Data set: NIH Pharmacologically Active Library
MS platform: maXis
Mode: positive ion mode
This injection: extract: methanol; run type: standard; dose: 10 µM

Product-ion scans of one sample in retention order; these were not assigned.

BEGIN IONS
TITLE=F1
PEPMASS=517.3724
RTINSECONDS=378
517.3675 100
469.0473 8
350.2024 7
348.7885 8
346.6508 7
326.9834 7
321.9214 6
309.6669 7
298.1483 7
285.1751 6
278.9380 6
271.8831 7
263.9669 6
228.9266 6
219.1824 7
205.1617 8
169.0449 7
98.9773 6
END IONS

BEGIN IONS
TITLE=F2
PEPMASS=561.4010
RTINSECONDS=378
561.4001 100
559.5981 10
469.3361 12
443.1222 12
408.9583 9
401.2152 10
367.1786 13
337.1125 14
313.1123 10
305.1828 10
302.1516 12
301.1387 10
293.8271 12
289.0940 12
262.1302 10
213.8933 10
189.0917 10
121.0877 13
END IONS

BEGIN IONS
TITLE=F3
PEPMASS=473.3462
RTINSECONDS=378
473.3422 100
460.0604 8
427.1390 9
419.2045 9
414.2802 8
409.1434 7
394.1663 6
381.1918 6
326.7135 11
305.1306 7
256.9456 7
241.9749 11
235.1811 8
223.0981 7
195.1273 7
175.1517 7
169.0604 6
139.8865 8
END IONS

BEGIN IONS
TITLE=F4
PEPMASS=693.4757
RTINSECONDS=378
693.4729 100
691.4177 19
593.2391 10
574.3983 10
561.8886 12
479.5147 10
450.8688 10
398.7910 10
362.2640 9
357.1418 9
334.1809 9
331.2258 11
296.9296 11
265.1453 10
265.1064 14
243.1186 14
199.0895 10
59.9954 11
END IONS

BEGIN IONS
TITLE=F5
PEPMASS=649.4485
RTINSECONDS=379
649.4447 100
647.4263 9
627.9764 11
622.4425 9
571.2208 12
541.7156 13
516.4380 10
507.3331 9
390.8067 10
377.8764 9
363.2798 10
354.8959 10
330.8129 9
321.2432 10
315.2005 9
287.1446 9
185.0710 10
155.0773 13
END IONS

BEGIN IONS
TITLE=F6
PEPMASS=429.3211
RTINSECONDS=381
429.3192 100
409.7031 25
407.7717 20
349.0896 17
342.2625 22
329.9412 17
320.2417 16
285.1852 26
238.0589 16
216.1258 19
212.1011 27
202.1070 17
184.1111 16
179.9810 21
173.0979 15
168.9232 25
151.0078 18
135.1233 22
END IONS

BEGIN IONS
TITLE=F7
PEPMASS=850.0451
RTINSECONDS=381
809.9999 24
809.0069 40
807.9985 100
704.3992 24
675.9781 29
655.9810 24
604.7394 23
583.9792 29
523.9325 23
515.3035 22
391.9369 20
390.0557 21
287.9276 21
247.0194 20
239.9574 22
233.0707 20
204.7969 27
136.8617 27
END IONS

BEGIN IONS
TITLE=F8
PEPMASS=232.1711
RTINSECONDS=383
232.1725 100
224.9270 32
217.1516 54
216.1418 72
187.0963 40
164.9707 49
158.1058 47
150.1087 35
147.1172 28
147.0882 34
146.0978 32
144.0936 26
134.0888 43
134.0588 38
131.0752 36
123.0491 55
117.0569 37
100.9513 32
END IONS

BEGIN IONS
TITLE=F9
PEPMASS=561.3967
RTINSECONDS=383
561.4002 100
549.6517 19
539.4435 20
485.7538 20
450.0787 19
446.1310 17
390.8972 20
348.2570 17
322.2606 19
301.1559 18
288.9213 19
277.1060 16
257.8971 24
212.8611 17
208.9389 17
185.1116 25
132.9917 29
109.1003 17
END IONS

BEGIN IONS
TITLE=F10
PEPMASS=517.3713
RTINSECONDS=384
517.3713 100
475.2439 15
472.3759 17
469.2924 15
438.9670 14
371.0784 13
370.3542 15
326.2708 23
300.0169 15
288.9820 14
283.9829 18
278.9410 13
269.8878 17
259.1756 13
242.0644 13
196.0679 14
149.0060 17
127.0775 18
END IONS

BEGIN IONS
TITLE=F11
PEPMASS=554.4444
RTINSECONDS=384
551.3372 9
366.3327 13
341.3225 19
340.3208 100
332.0990 8
326.0803 8
325.8575 10
284.2617 15
283.2636 40
225.1328 12
133.9758 10
128.1139 8
124.1236 11
123.1222 19
115.9676 9
109.0691 11
102.0933 33
63.9702 10
END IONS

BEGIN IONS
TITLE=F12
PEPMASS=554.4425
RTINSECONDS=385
432.4490 15
423.4078 14
368.3271 13
349.7926 12
341.3243 27
340.3215 100
314.7801 13
306.6655 19
284.2696 33
283.2607 52
255.1620 15
251.9200 11
132.1163 13
128.1080 14
123.1175 23
116.9643 16
103.0841 12
64.0212 12
END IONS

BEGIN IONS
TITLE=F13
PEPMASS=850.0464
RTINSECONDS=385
810.0222 19
808.0011 100
682.6063 19
675.9976 15
583.9678 22
569.4193 22
564.0038 16
563.9659 18
543.9644 17
522.0797 21
498.2246 16
469.1806 18
438.8004 16
412.8269 19
377.1781 16
325.8038 18
255.2287 23
245.9319 15
END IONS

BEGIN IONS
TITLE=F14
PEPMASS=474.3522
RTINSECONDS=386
471.3645 67
420.1746 57
417.2343 70
413.1626 75
362.1577 58
343.2617 61
329.1533 66
315.3064 60
301.0867 91
268.0666 57
267.1680 63
251.2003 67
229.1192 58
225.9070 58
207.1647 67
191.1003 100
137.1388 57
107.0869 72
END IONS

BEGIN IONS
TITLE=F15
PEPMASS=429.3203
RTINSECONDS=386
429.3190 100
415.2854 13
407.7757 14
407.2812 10
350.8284 11
348.6993 10
317.8030 13
316.1589 11
283.2357 11
258.9498 12
245.0402 12
199.0923 12
196.0013 13
140.1479 16
135.1117 11
128.9647 15
111.0381 12
106.0330 12
END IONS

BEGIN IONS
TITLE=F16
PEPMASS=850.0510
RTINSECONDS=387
808.9973 26
808.0048 100
807.6528 25
677.0074 38
675.9903 25
666.2121 33
655.9540 28
583.9777 23
581.9258 29
481.3948 26
385.2476 28
364.0465 23
321.2433 30
304.0399 23
301.1559 32
247.1790 28
235.1078 26
226.9554 26
END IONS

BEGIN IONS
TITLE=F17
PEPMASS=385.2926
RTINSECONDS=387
385.2927 100
383.4059 25
361.2797 24
337.2148 21
335.0181 27
334.0062 28
326.1920 21
311.2976 54
255.0890 27
253.0808 21
249.0945 21
241.1705 25
236.1405 29
227.8317 24
223.0534 25
172.1225 27
133.0927 31
95.0509 27
END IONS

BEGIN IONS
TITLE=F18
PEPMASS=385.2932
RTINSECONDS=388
385.2964 100
383.2777 14
369.3521 14
311.2909 16
310.2077 29
309.2435 15
309.2018 28
301.0872 16
293.1284 20
263.9219 17
258.1244 13
243.0567 16
215.1761 13
213.1373 15
207.9421 16
166.0774 15
123.1243 13
110.1069 14
END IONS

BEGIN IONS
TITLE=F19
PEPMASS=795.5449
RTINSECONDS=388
781.8669 71
771.9535 75
660.3948 80
586.1879 69
478.8180 76
442.2599 85
394.3128 75
375.1928 73
355.2639 65
349.1755 76
323.1262 75
315.1938 76
309.1945 69
293.1693 69
272.9607 80
219.0618 65
175.0412 100
129.0598 75
END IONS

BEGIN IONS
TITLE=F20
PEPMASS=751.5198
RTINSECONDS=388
751.5148 100
677.9250 6
531.4354 5
529.0522 5
498.9142 7
491.0634 6
456.1544 5
445.2492 6
444.1743 6
368.3450 8
367.9992 5
340.9422 5
309.2015 19
290.1035 6
240.1642 5
230.0423 6
227.0935 6
169.0088 7
END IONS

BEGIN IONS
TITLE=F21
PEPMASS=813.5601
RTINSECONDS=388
813.5575 100
609.2167 39
494.0715 36
428.8604 43
426.8843 33
411.1591 38
394.3879 33
390.0246 35
375.1967 34
371.1597 38
368.1864 41
350.1915 36
337.1310 44
332.1286 43
301.1493 37
272.1689 44
251.1786 40
166.1592 43
END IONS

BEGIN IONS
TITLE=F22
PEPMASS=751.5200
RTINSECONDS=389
711.9525 71
705.5096 67
655.2647 65
621.4754 65
549.3445 78
543.1533 83
473.3160 88
466.3317 74
427.4644 76
424.0804 93
377.1847 72
341.0048 69
309.2366 67
281.1364 71
279.9264 69
268.1517 65
267.9204 100
238.8705 72
END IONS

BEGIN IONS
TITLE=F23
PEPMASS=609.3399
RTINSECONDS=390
609.3420 47
607.3204 40
550.4367 23
488.3680 27
468.3582 23
400.1399 29
369.3541 23
368.3565 100
328.3275 22
328.1364 21
325.1939 24
312.2949 27
311.2966 58
309.2002 28
194.8829 22
177.1197 21
166.1648 27
165.9745 27
END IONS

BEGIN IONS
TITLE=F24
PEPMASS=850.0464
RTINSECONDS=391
809.0565 19
809.0084 24
808.8810 25
808.0081 100
675.9875 33
665.8785 19
607.0961 18
544.9913 24
444.9047 22
391.9370 18
338.9971 18
328.1578 17
273.1448 17
245.9352 22
230.8852 19
183.9491 22
175.9935 21
158.9629 20
END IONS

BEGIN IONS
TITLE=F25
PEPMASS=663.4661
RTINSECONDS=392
663.4634 100
661.4282 4
657.2580 3
621.9789 4
553.3166 3
495.2642 3
481.2595 6
479.8418 3
439.2034 5
383.1347 5
327.0699 4
323.0832 3
312.2994 3
307.2482 3
290.2017 3
271.1682 3
266.8951 3
250.8064 3
END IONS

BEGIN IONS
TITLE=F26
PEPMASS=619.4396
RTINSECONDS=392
619.4377 100
590.4988 5
581.8638 5
534.3619 4
483.5416 5
437.2472 4
432.1970 4
409.2080 6
365.3809 4
354.2591 5
333.2757 4
331.2260 6
329.7859 4
303.1488 5
287.2662 5
277.1858 5
185.1280 4
131.0822 4
END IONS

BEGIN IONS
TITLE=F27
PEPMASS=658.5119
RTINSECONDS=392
611.2028 87
594.5101 96
591.3842 81
545.9257 71
495.2886 77
479.2316 69
435.2394 98
412.8031 100
372.2723 71
335.1422 73
311.3013 81
307.1017 85
303.1766 77
255.0128 81
185.0846 69
170.1621 85
133.0850 85
132.0890 94
END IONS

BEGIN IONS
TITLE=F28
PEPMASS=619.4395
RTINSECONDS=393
619.4385 100
538.3353 5
516.9814 4
512.2002 4
481.5044 3
477.4296 3
475.3879 3
467.3077 3
463.1823 3
445.2785 3
437.2332 4
416.1744 4
387.2427 3
381.2542 3
359.2589 3
226.0539 3
111.9060 4
79.8944 3
END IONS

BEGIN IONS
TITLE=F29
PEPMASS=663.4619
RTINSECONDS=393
663.4656 100
569.7573 13
551.3370 23
551.3215 16
503.4455 14
496.2537 20
495.2691 22
440.2471 14
439.2056 13
327.0772 21
317.8991 14
313.1758 15
311.2417 14
270.1467 12
261.1067 14
227.1265 12
192.9152 14
111.0445 12
END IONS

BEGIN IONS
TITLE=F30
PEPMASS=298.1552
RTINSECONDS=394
298.1561 35
277.1096 28
268.0930 26
256.2667 27
255.1242 25
243.0908 25
242.0917 100
241.1862 25
233.0676 24
214.0894 33
199.0654 64
171.0668 22
157.0902 34
154.0640 24
136.0536 44
135.0806 24
124.0403 26
105.0741 24
END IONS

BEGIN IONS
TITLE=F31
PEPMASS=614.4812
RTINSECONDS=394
612.9088 49
446.1357 74
441.3060 52
431.4899 46
425.7911 43
401.7937 54
394.8979 45
347.1886 43
311.2943 65
259.1742 58
252.8499 46
203.9491 43
185.1009 61
184.9006 61
177.1090 60
133.0868 100
128.1096 48
117.0915 55
END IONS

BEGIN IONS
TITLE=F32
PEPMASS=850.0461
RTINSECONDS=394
809.0078 47
808.0029 100
702.8739 35
677.0106 34
617.9427 49
555.4207 47
423.8508 38
407.8323 40
385.1658 62
349.8973 44
343.2208 34
341.1517 43
339.9470 38
307.0494 39
299.9268 37
236.9579 34
207.1077 48
135.0008 35
END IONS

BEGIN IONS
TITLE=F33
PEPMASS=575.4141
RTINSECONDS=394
575.4135 100
553.2278 2
509.4069 3
505.3542 3
472.9610 2
455.0372 2
408.2907 3
393.2115 2
382.8414 3
380.7647 3
380.2328 3
367.2322 3
309.1630 2
297.1184 2
257.2234 3
242.8458 2
208.9939 2
196.0934 3
END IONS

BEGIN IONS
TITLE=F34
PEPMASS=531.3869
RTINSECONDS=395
531.3824 100
478.0126 6
474.2040 5
470.5316 5
461.8597 6
456.0822 6
441.5277 8
433.9616 5
418.1541 6
401.2673 6
374.9268 6
359.2250 5
358.0716 6
349.1828 5
348.1906 5
328.9047 7
295.0739 6
149.9773 6
END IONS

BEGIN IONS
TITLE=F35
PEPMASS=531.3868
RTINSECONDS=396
531.3872 100
437.8805 3
426.1447 3
424.9459 3
387.2195 3
373.2949 3
349.1858 5
349.0084 3
344.2949 3
332.3900 3
319.9537 3
285.8919 3
284.0239 3
236.9704 3
205.0878 3
181.1715 3
123.1151 3
95.0084 3
END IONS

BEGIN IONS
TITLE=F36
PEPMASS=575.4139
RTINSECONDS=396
575.4117 100
572.1450 7
519.6189 7
502.5888 9
391.1459 6
378.8256 8
355.9246 7
339.1221 8
307.2276 6
303.2393 7
300.8905 8
297.2319 6
265.8267 7
249.2394 11
220.9335 7
216.0764 7
215.1441 6
154.0631 8
END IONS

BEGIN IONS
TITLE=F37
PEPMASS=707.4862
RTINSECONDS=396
707.4882 100
475.2538 29
425.2290 27
416.3575 23
370.1483 26
344.8564 25
313.2395 23
311.2946 24
308.1003 36
292.0358 29
260.0692 32
234.0261 29
223.0984 31
208.1288 31
189.1385 32
189.0947 28
184.8937 25
107.9726 32
END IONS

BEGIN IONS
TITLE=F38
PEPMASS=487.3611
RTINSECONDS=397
487.3593 100
485.3539 7
446.1948 6
381.1883 6
362.8025 6
332.0236 6
306.1574 6
301.2012 7
287.1518 5
279.2076 6
273.0069 6
256.1107 6
203.0833 6
194.0975 6
178.1569 5
131.0800 6
121.0681 5
119.0813 5
END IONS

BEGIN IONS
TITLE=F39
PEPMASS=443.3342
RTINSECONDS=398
443.3355 100
409.9373 9
398.3743 8
394.0047 10
387.1019 8
378.1711 9
334.7745 10
329.2514 11
262.7818 9
261.1293 8
259.0302 10
250.1608 9
182.0914 10
174.8807 9
164.0316 10
159.1237 9
148.1936 12
99.0804 8
END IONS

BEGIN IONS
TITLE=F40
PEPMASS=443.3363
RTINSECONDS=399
443.3347 100
438.2091 6
422.3524 8
399.3717 6
364.2024 6
329.8293 6
327.1743 6
312.6618 6
311.2135 6
281.1563 6
267.1910 6
245.1151 6
220.9599 6
215.7691 6
184.8870 6
171.1136 6
145.0965 6
107.0871 7
END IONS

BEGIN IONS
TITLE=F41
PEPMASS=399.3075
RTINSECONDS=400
399.3109 100
384.2844 15
381.2618 23
356.2998 18
319.0854 16
283.2661 16
269.0192 15
244.1781 21
217.0955 17
199.1486 17
173.1399 25
158.1009 15
157.0042 20
145.1804 22
138.0659 25
132.1050 15
129.0145 17
85.0192 20
END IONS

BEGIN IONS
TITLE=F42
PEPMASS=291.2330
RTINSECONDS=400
271.0993 21
249.1857 21
222.1330 21
218.1159 31
180.1093 25
179.1082 100
174.0209 29
164.0289 24
161.0964 51
161.0702 22
160.0362 26
150.9953 26
147.0818 27
146.0714 24
107.0520 25
95.0742 27
95.0471 25
76.1014 25
END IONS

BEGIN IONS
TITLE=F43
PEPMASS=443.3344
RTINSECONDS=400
443.3343 100
441.4020 22
429.4910 20
426.4236 30
399.7774 18
382.2261 20
382.1444 17
338.8615 22
284.8795 19
261.8468 24
250.0599 18
219.1177 21
178.0797 21
162.1227 19
158.1059 24
150.1234 24
121.0636 25
115.0821 27
END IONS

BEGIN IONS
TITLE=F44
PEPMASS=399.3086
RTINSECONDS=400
399.3095 100
397.2624 9
391.0863 12
388.1988 10
384.2834 10
369.4475 12
341.1662 8
325.1254 9
323.2298 11
300.2380 8
281.0828 9
274.3269 10
225.8893 8
175.0174 9
133.0698 12
131.0913 13
119.0768 9
102.9731 13
END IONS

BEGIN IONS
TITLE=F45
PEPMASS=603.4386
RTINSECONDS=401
566.3369 50
483.3927 35
393.8226 48
391.8936 43
391.2910 67
335.1530 63
330.1871 55
313.2092 73
309.2643 55
255.9512 43
253.1474 57
250.9387 45
239.1227 100
213.9282 57
192.8847 52
180.0879 100
164.9989 43
148.1135 83
END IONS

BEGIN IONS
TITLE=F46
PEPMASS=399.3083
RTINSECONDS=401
399.3069 100
397.2823 15
338.2794 13
324.1753 11
285.1518 13
265.0190 11
242.8736 12
231.0667 15
218.9410 13
217.9908 15
217.1072 12
179.8957 12
154.9932 11
150.0942 14
135.0031 12
131.0822 14
114.0872 11
102.0908 18
END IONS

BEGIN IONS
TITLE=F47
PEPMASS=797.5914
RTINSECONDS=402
797.5837 100
741.1942 25
602.0753 32
507.4143 27
426.9048 23
409.1919 25
392.2603 28
370.0331 23
311.2487 27
303.0900 26
301.1539 43
294.9405 23
278.8484 28
242.8457 23
226.9506 36
221.1730 23
193.1281 39
184.1625 30
END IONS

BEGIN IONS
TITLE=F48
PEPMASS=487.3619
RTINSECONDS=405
487.3596 100
485.2981 26
485.1183 25
442.1466 18
441.3101 22
440.1193 18
438.2298 18
385.1852 19
342.3621 18
282.8374 22
268.1678 17
262.1077 28
236.1375 17
233.1589 17
217.1189 27
151.1127 25
151.0907 26
106.0700 18
END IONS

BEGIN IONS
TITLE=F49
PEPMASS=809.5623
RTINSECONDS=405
809.5613 100
807.3364 25
753.4685 20
655.7178 19
581.3549 25
568.6364 19
489.4062 20
465.3821 18
452.7896 17
419.2617 17
398.2865 20
398.1992 18
382.2067 21
337.8109 20
316.1696 23
226.1107 23
194.0862 20
177.9337 18
END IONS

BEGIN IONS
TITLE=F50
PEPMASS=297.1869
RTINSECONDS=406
237.1318 23
208.0916 22
194.0862 20
187.1088 23
183.0755 21
181.0661 24
159.1185 33
157.0677 31
133.0663 33
131.0525 22
130.0701 38
129.0677 31
128.0667 20
117.0732 20
116.0664 20
107.9496 21
107.0495 100
105.0720 20
END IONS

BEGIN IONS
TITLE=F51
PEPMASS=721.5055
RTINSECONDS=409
721.5052 100
658.5034 19
601.5038 21
559.3251 21
451.2113 20
442.3015 20
426.7607 23
423.4983 18
413.2398 18
400.8247 30
371.1556 19
369.2830 18
368.3427 29
359.8701 22
280.1960 17
228.2195 20
223.1100 17
138.0962 25
END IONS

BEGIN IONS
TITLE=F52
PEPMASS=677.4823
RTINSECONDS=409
677.4792 100
663.4719 6
629.3790 6
607.4001 6
605.9833 6
567.6686 6
551.3149 6
513.2816 7
495.2595 7
455.2110 8
446.8042 7
440.2169 7
383.1489 6
359.9608 6
333.9481 6
241.0748 6
219.1744 6
176.1065 8
END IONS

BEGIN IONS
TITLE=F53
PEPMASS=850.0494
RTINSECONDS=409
809.0208 21
807.9949 100
675.9935 15
655.9897 16
635.9620 15
588.6236 22
563.9686 17
547.9736 18
537.3934 14
535.4205 16
533.2582 16
526.0212 15
513.4078 15
500.4978 17
413.2115 15
248.9187 16
217.0807 14
205.0078 14
END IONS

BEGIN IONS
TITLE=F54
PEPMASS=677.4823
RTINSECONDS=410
677.4810 100
635.0643 5
519.2058 6
495.2691 7
481.2818 5
439.2162 5
425.1754 5
391.2047 5
376.4622 4
347.2183 6
317.8885 6
249.1325 6
248.1908 5
237.9148 5
183.0245 5
148.0434 5
111.0466 5
72.9300 5
END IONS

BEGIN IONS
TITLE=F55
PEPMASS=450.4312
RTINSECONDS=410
450.4297 40
448.4087 53
407.8042 57
407.2819 97
367.1903 38
327.2428 42
311.2976 100
255.2355 44
242.9761 38
241.1120 41
195.0886 38
189.0974 39
157.0317 40
144.9839 52
125.9495 41
124.1245 41
120.0715 38
109.0610 45
END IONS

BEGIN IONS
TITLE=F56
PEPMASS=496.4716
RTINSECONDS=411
422.2339 37
397.4055 41
396.3948 45
387.2663 45
379.2129 39
352.0002 44
340.3288 39
339.3312 100
326.7354 44
318.8296 41
300.1417 38
251.1817 44
226.2096 46
225.1064 40
219.8727 34
168.0786 42
123.1133 43
102.0945 36
END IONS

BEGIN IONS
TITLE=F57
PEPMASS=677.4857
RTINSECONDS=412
671.9116 94
552.3809 96
552.3326 92
528.4665 74
487.8447 86
429.2438 86
428.2260 80
397.1635 86
382.7207 86
365.1071 80
340.2884 76
265.1649 84
253.1222 78
239.9853 84
216.0645 86
203.0775 86
184.8926 74
134.9592 100
END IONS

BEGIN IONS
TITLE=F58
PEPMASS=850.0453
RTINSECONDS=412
848.5032 24
809.0133 34
808.0034 100
715.0998 27
672.9387 24
584.0696 29
532.7714 29
523.9785 27
493.2003 33
460.9876 27
414.2724 24
411.9222 24
366.7671 24
348.7888 23
309.0371 26
227.9251 32
208.9708 26
164.9173 28
END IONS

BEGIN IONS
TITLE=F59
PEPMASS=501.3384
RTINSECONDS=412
501.3390 100
499.3749 17
485.2720 18
480.2693 19
442.9089 16
427.3162 18
400.1478 21
356.2023 16
315.2291 18
277.1364 19
274.7030 16
267.2204 21
237.0806 19
174.1234 23
159.1086 16
143.1611 18
142.0275 26
109.0963 17
END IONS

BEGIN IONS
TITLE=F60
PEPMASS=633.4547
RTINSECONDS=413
633.4536 100
631.4026 16
588.0730 15
569.5762 22
567.0995 14
553.4614 20
500.1281 20
479.7630 15
467.2299 19
441.2931 14
436.2778 15
385.1837 20
381.2033 19
376.3228 17
333.1992 14
328.8972 17
163.1353 16
158.9654 25
END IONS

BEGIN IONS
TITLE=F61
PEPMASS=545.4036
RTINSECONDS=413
545.3989 100
543.4052 14
485.0129 12
483.2875 15
413.7213 12
381.9926 12
376.2186 12
349.1704 13
265.1971 15
239.1380 13
194.1443 12
191.1059 14
190.1221 11
188.0695 11
180.9489 17
139.1413 14
135.0053 12
120.0910 14
END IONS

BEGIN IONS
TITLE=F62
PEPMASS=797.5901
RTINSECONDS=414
797.5822 100
795.5314 34
793.5540 40
793.4789 35
739.4770 38
626.1026 39
600.7033 44
558.8402 53
471.8185 36
413.2599 31
409.8280 31
373.2443 33
371.1018 31
359.2246 33
351.2796 36
347.0844 40
310.2766 35
181.0614 39
END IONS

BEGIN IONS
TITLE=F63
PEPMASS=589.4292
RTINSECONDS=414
589.4269 100
586.3512 7
472.7008 7
439.3511 8
435.2557 7
431.2952 7
400.2231 7
315.2288 8
300.8624 7
293.1724 7
259.1516 8
249.7577 10
231.2088 7
211.1514 8
187.1477 7
184.8876 8
153.9492 7
147.1220 9
END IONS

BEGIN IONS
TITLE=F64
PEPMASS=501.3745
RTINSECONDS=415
501.3699 100
499.5185 8
499.4028 16
499.3450 7
471.2653 10
424.9616 11
376.0372 9
353.4128 7
341.8870 9
329.3304 9
305.1514 11
243.0689 9
222.0973 7
190.1249 10
149.1325 8
147.1148 7
115.0736 7
103.0559 8
END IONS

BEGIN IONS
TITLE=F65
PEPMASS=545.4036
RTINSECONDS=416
545.4010 100
523.3298 8
505.3360 8
503.4407 6
501.3238 7
499.3407 5
492.4577 9
485.2761 7
483.3970 7
478.7480 7
442.1131 7
422.6918 6
399.0040 5
396.7231 8
384.1273 6
339.9762 7
309.1978 7
224.0623 5
END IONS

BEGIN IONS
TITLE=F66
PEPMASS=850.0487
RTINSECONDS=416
808.9866 22
807.9938 100
780.5146 16
563.9728 20
561.9594 20
519.3778 18
512.0873 17
460.9360 17
455.2492 17
451.9683 33
350.0312 20
339.9432 20
329.2078 17
317.9486 23
237.1539 15
185.1141 16
133.0905 19
108.9674 17
END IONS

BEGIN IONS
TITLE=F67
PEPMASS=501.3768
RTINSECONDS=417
501.3776 100
499.3852 9
493.8190 9
482.4960 10
476.5209 11
475.2792 11
455.6527 10
455.4148 10
397.2703 9
337.0906 10
285.1516 10
273.1579 11
243.1373 9
208.1085 11
184.1138 9
173.0901 13
142.0819 11
137.1366 9
END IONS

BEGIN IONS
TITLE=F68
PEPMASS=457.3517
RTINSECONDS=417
457.3482 100
455.3469 8
454.0779 6
452.8742 7
424.5146 7
418.7972 7
414.7949 7
407.7758 9
383.2385 8
331.2186 8
311.3047 8
299.1733 7
261.1323 12
253.1885 7
187.0311 7
165.0961 10
138.0074 8
135.1210 7
END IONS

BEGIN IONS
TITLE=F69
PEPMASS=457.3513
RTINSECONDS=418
457.3512 100
401.3947 7
355.0574 8
347.2515 7
322.8292 9
319.7078 7
301.0697 7
287.2021 9
261.1496 14
220.1782 9
203.0349 7
179.8316 7
179.0824 10
170.0167 8
134.1211 11
121.0986 9
103.0963 7
99.0427 9
END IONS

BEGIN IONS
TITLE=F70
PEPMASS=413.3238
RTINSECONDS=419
413.3183 100
397.4409 21
389.2465 18
379.2785 17
339.2757 17
339.1144 22
309.1979 17
301.1353 23
271.8470 17
269.0225 16
239.2058 19
230.0965 16
217.1101 21
203.1795 20
165.9642 18
121.0965 25
116.9730 20
103.9103 17
END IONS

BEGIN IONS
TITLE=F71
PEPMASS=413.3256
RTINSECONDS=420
413.3242 100
411.3243 13
392.9502 11
367.4074 15
366.4086 11
350.1577 11
329.3161 11
256.8659 13
240.1764 17
227.1474 15
189.0233 13
174.0865 12
171.0068 13
167.0711 14
158.0909 11
146.1051 10
128.9557 13
109.1004 13
END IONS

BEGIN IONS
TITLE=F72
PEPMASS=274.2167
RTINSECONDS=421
274.2168 60
269.0289 5
260.1927 12
259.1930 33
259.1073 4
258.1864 100
249.1479 4
244.1707 11
243.1827 5
230.1526 6
215.1204 4
175.0963 4
174.1337 4
174.0938 4
104.9577 4
94.0639 4
86.9440 4
64.0674 4
END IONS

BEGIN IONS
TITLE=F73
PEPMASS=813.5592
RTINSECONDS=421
810.0358 88
767.7117 69
767.5077 86
732.7325 82
614.7798 71
505.8325 86
475.2964 92
470.1426 71
452.2178 82
451.7608 100
398.2903 80
334.8032 78
326.9653 88
301.1352 76
268.9995 69
251.9106 71
232.1145 100
90.9761 98
END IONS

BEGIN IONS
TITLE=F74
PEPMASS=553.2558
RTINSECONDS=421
553.2608 100
493.2750 14
472.9215 13
409.1692 21
400.9401 14
355.0609 15
333.2184 13
251.9328 16
243.0933 16
212.0286 14
207.0474 17
177.1698 15
149.0207 14
146.0762 16
123.1220 14
118.9608 13
116.9751 14
108.0799 14
END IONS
